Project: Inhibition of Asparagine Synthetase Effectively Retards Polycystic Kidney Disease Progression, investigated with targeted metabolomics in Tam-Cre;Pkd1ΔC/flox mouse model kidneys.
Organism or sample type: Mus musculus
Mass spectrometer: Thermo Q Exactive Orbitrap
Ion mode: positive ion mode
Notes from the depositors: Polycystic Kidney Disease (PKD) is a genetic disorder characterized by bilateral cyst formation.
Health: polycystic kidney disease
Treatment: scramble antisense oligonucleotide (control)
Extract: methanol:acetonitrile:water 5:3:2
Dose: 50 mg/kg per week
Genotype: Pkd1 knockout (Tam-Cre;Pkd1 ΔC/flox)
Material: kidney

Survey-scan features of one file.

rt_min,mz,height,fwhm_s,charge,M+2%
4.09,201.976,7.7e4,7,-,-
4.09,101.010,6.3e4,4,-,-
4.09,120.526,6.2e4,4,-,-
4.09,187.959,6.2e4,5,-,-
4.09,140.981,5.7e4,2,-,-
4.10,217.998,1.2e5,11,-,-
4.10,184.989,8.0e4,5,-,-
4.10,321.987,6.3e4,3,-,-
4.10,148.473,6.2e4,1,-,-
4.10,129.066,5.7e4,6,-,-
4.10,158.154,6.7e4,6,-,-
4.10,103.050,5.3e4,3,-,-
4.10,171.993,1.0e6,2,-,-
4.10,86.006,5.3e4,2,-,-
4.11,144.982,1.1e6,7,-,-
4.11,176.972,9.1e5,5,-,-
4.11,98.014,2.9e5,7,-,-
4.11,173.959,5.5e4,2,-,-
4.11,90.507,1.0e6,6,-,-
4.11,98.016,2.0e5,2,-,-
4.11,235.960,7.4e4,4,-,-
4.11,119.957,7.0e4,6,-,-
4.12,119.528,1.2e5,1,-,-
4.12,200.991,9.8e4,11,-,-
4.12,146.973,7.1e4,3,-,-
4.12,154.979,6.4e4,6,-,-
4.12,184.001,5.2e4,4,-,-
4.12,77.999,1.2e6,1,-,-
4.12,114.526,7.3e4,3,-,-
4.13,68.993,1.1e6,4,-,-
4.13,154.994,1.5e5,3,-,-
4.13,98.016,1.4e5,5,-,-
4.13,170.469,6.2e4,2,-,-
4.13,199.988,1.5e6,13,-,-
4.13,88.509,1.5e6,8,-,-
4.13,176.972,9.7e5,1,-,-
4.13,109.524,2.4e5,3,-,-
4.13,227.983,2.3e5,17,-,-
4.13,156.976,1.6e5,2,-,-
4.13,101.012,8.6e4,6,-,-
